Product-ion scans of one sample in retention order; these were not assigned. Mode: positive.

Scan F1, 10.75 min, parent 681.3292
strong (>30%): 635.2869 575.2625 636.2919
medium (5-30%): 576.2668 459.2121 544.1406 637.2914 430.1825 441.1158 502.2292 519.2415 573.2469 574.2603 397.1440 604.2529 312.1529 368.9879 268.1312 353.3340 603.2621 678.4752 385.2562 564.1788 276.1463 555.2285 233.1741 393.1757 650.3205

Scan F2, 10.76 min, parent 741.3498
strong (>30%): 649.2664 741.3522 306.2802 650.2717 695.3076 533.2177
medium (5-30%): 308.2930 651.2692 459.1734 696.3179 534.2397 589.2405 515.2081 483.1220 500.1960 635.2843 667.3063 321.0433 317.1766 520.1820 739.4567 503.1980 515.2490 149.0012 250.1006 460.0748 625.2698 227.1340

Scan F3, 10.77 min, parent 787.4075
strong (>30%): 636.2932 637.2980
medium (5-30%): 635.2920 475.2149 535.2328 638.3067 476.2169 447.2232 536.2354 576.2685 575.2766 459.1873 432.2046 455.1729 449.1876 604.2875 637.5313 478.2314 363.1704
weak (<5%): 577.2794 226.1420 503.2076 458.2179 460.1898 418.1806 561.2609 448.2318 562.1117

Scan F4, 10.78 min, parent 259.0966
strong (>30%): 259.0967
medium (5-30%): 229.0498 189.0537 227.0725 217.0486
weak (<5%): 205.0508 244.0713 201.0531 243.0675 213.0557 202.0226 187.0392 161.0605 202.0845 230.0547 173.0580 231.0982 241.0865 203.0326 228.0754 215.0329 231.0644 171.0813 203.0667 129.0686 177.0539 216.0723 145.0616

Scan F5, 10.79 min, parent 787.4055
strong (>30%): 636.2941 637.2913
medium (5-30%): 475.2086 635.2906 575.2736 536.2267 638.2986 441.1281 503.1996 189.9788 178.0996 281.0829 167.1461 351.1818 314.8847 559.3459 635.3382 787.4070 459.2451 239.1145 270.1330 561.4417 589.2105 254.9522 535.2219 342.1642 366.1856 536.2754

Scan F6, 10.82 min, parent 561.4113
strong (>30%): 561.4081
medium (5-30%): 541.4047 559.1488 319.1928 559.5101 371.2000 282.1026 461.7477 402.7773 275.2765 398.1807 448.9871 147.0419 243.1757 272.9835 351.1646 217.0360 329.2350 132.9897 209.1211 373.2252 531.2770
weak (<5%): 313.1373 320.0120 426.7132 431.0588 499.2451 501.2208

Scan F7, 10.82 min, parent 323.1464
strong (>30%): 323.1462
medium (5-30%): 283.0907 281.0636 209.0610 241.0499 282.0880 213.0525 239.0773 297.1104 199.0696 233.8865 281.0887 187.0383 305.3052 311.1252 265.1069 123.1194 131.0460 187.0681 200.0848 307.2972 225.0940 317.0987 165.0942 212.0836 197.0983
weak (<5%): 266.9977 213.0964

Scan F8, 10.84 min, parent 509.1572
strong (>30%): 281.0784 251.0712 282.0845 507.4055
medium (5-30%): 299.0883 265.0887 269.0802 266.0994 81.0706 388.1032 379.1824 252.0676 237.0007 489.3990 423.0851 429.1310 473.3747 83.0861 140.1093 181.0456 472.2068 223.0940 319.1606 386.2852 389.3418 252.0367 263.0198 403.3505

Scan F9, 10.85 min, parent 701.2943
strong (>30%): 441.1182 183.0424 577.5256 656.2443 549.1821 330.1561 565.9921 595.2075 541.1863 640.1685 654.1785 109.1006 183.0579 242.8818 281.0969 440.2372 123.0403 657.2778 237.1055 645.2682 205.0154 238.1149 240.0476 281.0504 477.9878 518.7296 612.9729 131.0829

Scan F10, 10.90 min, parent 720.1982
strong (>30%): 720.2015
medium (5-30%): 688.1633 702.1816 690.1697 661.1897 327.1761 670.1586 255.1139 330.9382 644.1926 660.1724
weak (<5%): 413.2256 500.1056 645.1870 681.2070 682.2185 441.2029 305.1642 377.2615 603.1230 475.3060 365.1243 447.3727 689.1750 461.2352 481.2943 140.0582 159.1225

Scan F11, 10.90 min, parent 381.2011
strong (>30%): 313.1431
medium (5-30%): 271.0965 314.1521 123.0367 137.0583 379.2672 257.0759 379.2183 226.0896 365.2537 259.1689 255.1347 155.0499 361.1786 275.0771 197.0783 269.0963 293.1333 175.0146 341.2040 238.0438 181.0441 189.1626 195.9883 325.1402 124.0504 152.9939 181.0818

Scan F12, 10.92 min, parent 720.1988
strong (>30%): 720.1991
medium (5-30%): 662.1838 688.1693 660.1849 670.1598 690.1637 587.1316 680.2120 249.1119 455.1192 571.1787 691.1727 167.0130 439.2115 484.1517 213.0564 601.1484
weak (<5%): 531.2510 647.3493 257.2224 470.1330 339.1909 644.1816 689.1691 680.1649 172.0396 189.0069 443.1079

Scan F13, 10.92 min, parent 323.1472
strong (>30%): 323.1436
medium (5-30%): 285.2856 281.0800 267.2716 303.2834 255.0641 187.0782 297.1079 256.0840 203.0397 107.0778 294.0783 81.0679 154.0882 263.1962 83.0825 265.1182 111.0793 134.0619 117.0924 199.0787 233.1202 77.0392 145.1094 111.1180 211.0711 169.0651 179.0627

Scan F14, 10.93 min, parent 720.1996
strong (>30%): 720.1974
medium (5-30%): 688.1699 630.2061 661.1855 670.1576 660.1675 560.1307 690.1614 648.1538 629.2010 567.1720 123.0424 680.1987 673.1567 689.1844 522.1340 484.1460 663.3849 632.1432 196.0772 546.7333 662.1573
weak (<5%): 717.5209 664.1806 699.2234 165.0894 398.8776 601.1331

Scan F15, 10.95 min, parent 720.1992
strong (>30%): 720.1988
medium (5-30%): 660.1730 630.2104 455.1151 680.2080 662.1794 688.1693 629.2087 690.1712
weak (<5%): 689.1846 644.1868 499.1054 681.2175 561.1368 703.2042 718.3625 93.0675 631.2084 389.2018 563.1199 661.1692 457.1134 585.2195 699.2099 663.1721 700.2129 337.1691 515.2472

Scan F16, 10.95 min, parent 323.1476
strong (>30%): 323.1478 281.0828
medium (5-30%): 261.8930 311.1342 197.0645 241.0488 97.0633 285.1007 299.0878 283.1000 220.9261 265.0924 142.0746 179.0762 228.0380 181.1012 290.1592 321.1531 191.1801 209.1487 231.0183 173.0623 190.1284 228.0796 82.0719 209.0728 262.1107 165.0911

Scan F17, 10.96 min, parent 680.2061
strong (>30%): 680.2068 620.1827 621.2001 491.1277 520.1273 534.1402 546.1386 622.1942
medium (5-30%): 548.1676 492.1237 506.1438 532.1241 433.2026 677.4601 284.0123 421.2198 547.1573 98.0735 633.3762 140.9852 337.3052 399.2055 650.2613 431.2297 488.1224 490.2713 493.1384 522.1292

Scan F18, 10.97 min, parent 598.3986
strong (>30%): 598.3967
medium (5-30%): 596.4986 307.1551 377.1979 177.1053 123.0433 531.8411 125.0606 195.1005 210.0072 305.0093 265.1293 595.4837 85.0986 461.7765 495.3577 314.9861 496.3395 555.6854 139.0743 525.4291 582.0880
weak (<5%): 111.0814 149.1319 300.9217 325.1185 540.3685 569.8557

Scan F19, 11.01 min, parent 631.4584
strong (>30%): 277.1797 613.4467 631.4633 137.0586 351.2220 355.0741 614.4559 223.0621 337.2754
medium (5-30%): 373.1054 356.0687 299.0562 249.1817 445.1220 338.2778 203.1825 371.0989 285.0066 175.1080 372.1018 629.3481 381.2351 279.1897 629.5538 352.2202 278.1891 137.1262 300.0649

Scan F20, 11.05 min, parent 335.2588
strong (>30%): 81.0688 163.0395 97.0999 215.0046 301.2847 278.1583 317.0428 109.0984 119.0871 83.0411 111.0787 161.1340 296.1230 138.0492 255.0956 156.9797 270.8731
medium (5-30%): 242.1988 303.3035 205.1236 333.1758 319.2977 279.0826 333.2073 278.2504 275.1574 265.7901

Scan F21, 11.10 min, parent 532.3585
strong (>30%): 532.3589
medium (5-30%): 125.0986 227.1310 341.2986 228.1312 245.1338 511.3973 529.3528 342.3214 530.3435 530.3791 246.1405 171.1074 239.1297 98.0337 166.0912 304.2618 522.3942 211.1058 379.2122 530.3078 159.0468 291.1542 276.1610 114.0672 288.8546 293.2145 349.1577

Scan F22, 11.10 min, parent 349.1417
strong (>30%): 349.1450
medium (5-30%): 245.0181 333.1812 303.0524 174.0015 107.0840 205.1260 245.0768 160.8548 97.0640 326.8879 233.0177 328.8294 205.0187 281.0811

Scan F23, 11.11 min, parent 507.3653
strong (>30%): 507.3617 251.0669 281.0843
medium (5-30%): 229.0859 123.0399 269.0849 299.0948 265.0789 127.1504 217.1548 214.0301 505.3944 254.1590 373.2112 133.0846 260.7386 270.0865 288.9481 97.0989 252.0694 267.8777 444.2218 235.1257 150.1039 419.3014 431.3472 307.1490 409.9128

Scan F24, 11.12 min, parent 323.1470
strong (>30%): 323.1469 281.0780
medium (5-30%): 239.0726 297.1183 321.2082 271.0981 279.9108 267.0891 321.1580 167.0853 128.0643 223.1363 285.1172 183.0826 81.0686 311.1938 155.0833 213.0563 220.1811 175.8647 95.0829 321.2413 216.8876 311.1248 230.8604 280.1604 255.0701 302.0119

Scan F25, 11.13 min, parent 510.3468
strong (>30%): 510.3459 281.0831 507.3607 251.0677
medium (5-30%): 299.0918 265.0829 508.3711 507.8324 266.0845 458.3334 285.2175 244.8216 137.0661 486.3656 484.7837 97.1013 99.0449 123.1238 276.8947 271.0718 252.0891 363.2771 285.1284 471.9894 197.9822 256.2639 374.8298 277.1402

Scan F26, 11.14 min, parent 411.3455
strong (>30%): 411.3478
medium (5-30%): 409.2546 113.0238 123.0806 309.1365 181.0316 181.0862 232.0385 279.1531 195.1007 175.0425 282.2637 355.1961 197.0821 261.1451 345.2419 95.0822 367.8414 409.2169 387.0841 409.1156 181.1444 285.0617 338.2424 409.1844 253.1041

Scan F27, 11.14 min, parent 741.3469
strong (>30%): 306.2818 695.3078 696.3171 279.1056
medium (5-30%): 123.0415 619.2383 336.2689 645.2829 221.1143 217.1933 291.1598 675.7534 187.0373 571.9771 153.0898 254.9192 318.1371 528.2367 737.6763 219.1950 338.2958 481.2289 223.0956 383.1717 603.6237 325.1123 367.1927 408.2498

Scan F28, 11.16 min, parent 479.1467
strong (>30%): 251.0673
medium (5-30%): 269.0858 188.1068 119.0891 139.0698 252.0701 239.0901 477.3309 477.3627 123.0411 84.0818 163.0752 193.0861 193.9756 97.1011 237.1083 85.0661 194.0834 159.9653 174.0495 249.1125 291.1081 306.2460 412.8880 440.8248 80.9442 182.9208 275.1084

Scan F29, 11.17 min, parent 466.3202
strong (>30%): 466.3196
medium (5-30%): 127.1468 315.1559 431.3501 201.0485 349.1374 113.0582 127.0141 349.1917 115.0723 195.0444 261.1423 333.1299 417.3633 109.1005 156.8914 307.1989 337.2728 322.0971 420.9350 421.9885 447.3885 183.0381 341.2853 399.9092 403.7726 183.0915 190.1741

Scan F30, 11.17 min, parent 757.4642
strong (>30%): 613.4458 614.4476 137.0601
medium (5-30%): 277.1815 231.1784 249.1819 337.2850 138.0597 278.1886 753.5538 269.0967 309.1291 754.5902 670.3422 175.1189 152.1119 153.0904 341.0222 365.1032 79.0599 95.0887 123.0835 85.1019 135.0792 469.1811 615.4648 195.0997 210.1102

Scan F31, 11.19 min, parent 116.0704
strong (>30%): 116.0711
weak (<5%): 92.9454

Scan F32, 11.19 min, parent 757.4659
strong (>30%): 613.4490 614.4536 137.0589 277.1791
medium (5-30%): 631.4579 231.1763 133.0999 615.4399 175.1125 679.2476 128.0317 132.9865 742.4316 123.0879 175.0363 98.9850 119.0846 161.0934 451.4504 672.2070 205.1852 239.9793 123.0382 131.0833 172.1203 338.2813 179.1050 577.0395

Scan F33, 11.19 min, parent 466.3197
strong (>30%): 466.3224
medium (5-30%): 339.2880 163.1088 217.9750 441.3073 225.0621 420.8479 356.0484 463.8188 303.0234 197.0843 403.0641 236.1393 405.3805 186.8905 245.1052 228.0734 452.3095 291.1692 336.9690 309.1651 413.1193 242.0596 281.9438 413.1644 224.0569 225.0331 237.0248

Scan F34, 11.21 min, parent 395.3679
strong (>30%): 395.3696 109.1028
medium (5-30%): 145.0865 161.1339 214.0599 191.1824 151.1464 145.1015 393.3149 393.2068 105.0746 267.1151 263.8916 350.2255 85.0646 79.0536 229.0901 215.1778 185.1470 107.0861 251.1280 111.1178 143.0843 147.1162 209.0820 316.1797 320.2426 155.0085

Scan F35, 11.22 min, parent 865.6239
strong (>30%): 865.6210
weak (<5%): 643.2877 163.1106 311.1773 605.7079 135.0795 583.0535 123.0318 517.3585 641.1121 209.1181 697.3560 184.0685 335.2301 524.1196 313.2669 411.8302 458.2195 527.1920 622.2908 633.2768 644.4581 763.8094 802.4939 861.6575 263.1219 574.2541 107.0806

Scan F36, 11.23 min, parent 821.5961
strong (>30%): 821.5977
weak (<5%): 818.6539 559.5313 817.6354 817.5442 183.0409 493.9119 319.1100 345.2527 85.1001 137.0605 531.0811 617.3378 413.2612 809.5250 222.1312 283.0214 607.2535 486.6570 507.2417 149.0175 242.9521 550.4630 559.4031 221.0831 239.1332 503.3202 261.0658

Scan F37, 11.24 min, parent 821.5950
strong (>30%): 821.5961
weak (<5%): 817.5248 441.1187 767.4826 819.4268 123.0402 817.6393 159.1218 483.3356 487.1966 80.9484 198.0857 663.3545 229.0867 383.2113 582.6196 744.6480 183.0412 147.1199 261.2297 400.2070 247.0734 298.9191 453.2529 517.3564 602.4953 424.8176 817.4311

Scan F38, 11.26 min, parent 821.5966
strong (>30%): 821.5941
weak (<5%): 486.3713 360.3293 787.6194 419.3279 567.2938 115.0816 579.2407 483.2862 210.0863 531.3815 519.2598 313.1078 385.1925 397.2665 405.2534 452.2307 175.0067 226.9821 338.3175 407.3090 235.1370 557.4277 617.6041 661.7667 194.9736 339.3596 330.1551

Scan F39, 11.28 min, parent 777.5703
strong (>30%): 777.5701
weak (<5%): 89.0603 650.6017 722.6380 441.1256 443.2654 148.9983 211.0368 656.5006 498.2146 360.3327 775.7325 137.1322 155.1103 347.2376 280.2715 517.3474 556.3574 654.4452 412.0560 489.2412 353.2268 493.3900 653.4445 109.1000 397.1584 446.2219 551.2807

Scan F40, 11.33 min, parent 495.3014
strong (>30%): 495.3027
medium (5-30%): 265.0834 267.0996 251.0689 266.0815
weak (<5%): 493.3999 193.0876 242.1254 285.1152 493.2036 269.8665 452.3338 80.9498 150.0896 453.7388 116.0562 200.8938 303.2658 156.8865 370.0641 169.0536 170.9720 292.1189 365.1521 493.3329 194.0805 209.0386 391.4141

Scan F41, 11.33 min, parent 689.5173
strong (>30%): 689.5178
weak (<5%): 367.1381 529.3274 545.3123 179.1089 647.4919 681.7883 672.4920 206.0906 458.0458 626.1980 687.4629 687.9377 177.0556 137.0536 163.1512 337.1624 214.1630 165.1241 531.4000 612.9930 685.5595 310.1123 365.1387 167.0739 181.0901 253.1431 270.2383

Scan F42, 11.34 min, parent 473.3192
strong (>30%): 361.1949 473.3234 471.3443 249.0686 417.2550 305.1313 362.1966
medium (5-30%): 306.1378 471.2204 146.0041 313.1626 97.0658 155.0691 253.0717 213.1675 241.0939 140.0672 203.1091 396.2049 418.2584 470.2401 200.9617 225.0338 243.1059 249.1134 403.1264 270.8212 370.7957

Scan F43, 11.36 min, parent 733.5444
strong (>30%): 733.5440
medium (5-30%): 109.1062 411.1075 337.2710 495.2973 544.3942 337.1343 247.0286 307.1768 283.1109 389.0038 689.4313 498.1205 137.0601 239.2320 489.3859 544.9647 574.4691 295.1427 247.1003 269.1034 475.2020 483.3048 637.3934 664.4971 112.1200 613.4947 619.2693

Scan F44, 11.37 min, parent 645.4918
strong (>30%): 645.4920
medium (5-30%): 643.2905 519.4075
weak (<5%): 520.4084 95.0844 643.2338 81.0695 473.1897 643.4399 295.1242 257.1715 220.0219 521.4116 365.1750 147.1098 643.4847 489.8902 211.1374 106.0728 227.1224 233.1145 433.2802 468.9100 77.0388 235.1379 523.4067 555.8252 155.0459

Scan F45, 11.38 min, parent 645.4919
strong (>30%): 645.4916
medium (5-30%): 643.2936 519.4045
weak (<5%): 520.4108 335.1876 643.4417 123.1173 96.0873 165.0849 196.1107 521.4177 309.1334 195.0976 133.0846 200.9150 139.0798 134.1035 175.1478 513.3702 110.1004 195.0634 419.2387 484.2220 585.5096 546.0002 99.0832 137.0594 235.1741

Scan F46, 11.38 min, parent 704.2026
strong (>30%): 704.2042
weak (<5%): 181.0863 577.5095 121.1001 578.5457 701.1944 139.0745 702.2063 600.1515 601.1652 591.3974 99.0430 128.1477 467.1638 163.1451 229.0847 532.1078 248.1777 306.2202 192.9385 259.0884 192.1845 504.0701 575.4953 96.0802 466.1431 605.3123 702.5081

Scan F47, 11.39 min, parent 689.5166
strong (>30%): 626.2045 689.5175 498.1582 625.1996
medium (5-30%): 627.2084 686.2372 687.4977 687.2251 482.1370 497.1258 324.2242 686.3716 480.1165 497.0189 509.1072 626.1442 97.0674 523.1356 279.1057 495.1121 526.1458 687.3481 438.9698 125.0935 525.1375 155.0680 481.1238 521.1389

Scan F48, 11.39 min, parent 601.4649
strong (>30%): 601.4653
medium (5-30%): 599.3459
weak (<5%): 599.4411 345.2656 113.0613 229.0865 513.4944 81.0262 260.0675 231.0146 295.1528 379.2061 570.4219 327.8297 117.9584 149.1007 182.0864 189.0930 307.1563 584.4697 197.0815 340.3888 585.4684 243.1605 97.0642 137.0063 295.1119 368.1431

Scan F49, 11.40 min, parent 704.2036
strong (>30%): 704.2045
weak (<5%): 600.1603 602.1526 577.5261 198.9999 355.1396

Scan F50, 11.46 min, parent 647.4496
strong (>30%): 647.4527 519.4081 520.4126 335.1841 391.2088
medium (5-30%): 521.4108 229.0858 165.1295 645.3353 409.2361 392.2097 484.2864 609.0826 266.1488 85.0965 383.1806 239.0844 403.1942 159.1138 193.0836 121.1002 257.2581 385.1821 463.7783 603.1241 81.0671 133.0998 309.0606

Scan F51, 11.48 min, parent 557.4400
strong (>30%): 557.4365
medium (5-30%): 555.2939 297.0875
weak (<5%): 169.0895 287.1508 555.2527 554.3805 555.4261 327.1663 435.2479 83.0832 327.1502 394.9028 230.8860 107.0842 184.8878 243.1198 216.0265 256.2717 243.1754 386.9166 531.3500 215.0303 195.1037 263.1588 302.9354 111.1149 123.1169

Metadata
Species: Citrus sinensis
Instrument: maXis 4G
Preparation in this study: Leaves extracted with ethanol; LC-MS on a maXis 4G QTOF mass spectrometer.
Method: maXis 4G LC-MS
Extract: ethanol
Material: leaf
Study: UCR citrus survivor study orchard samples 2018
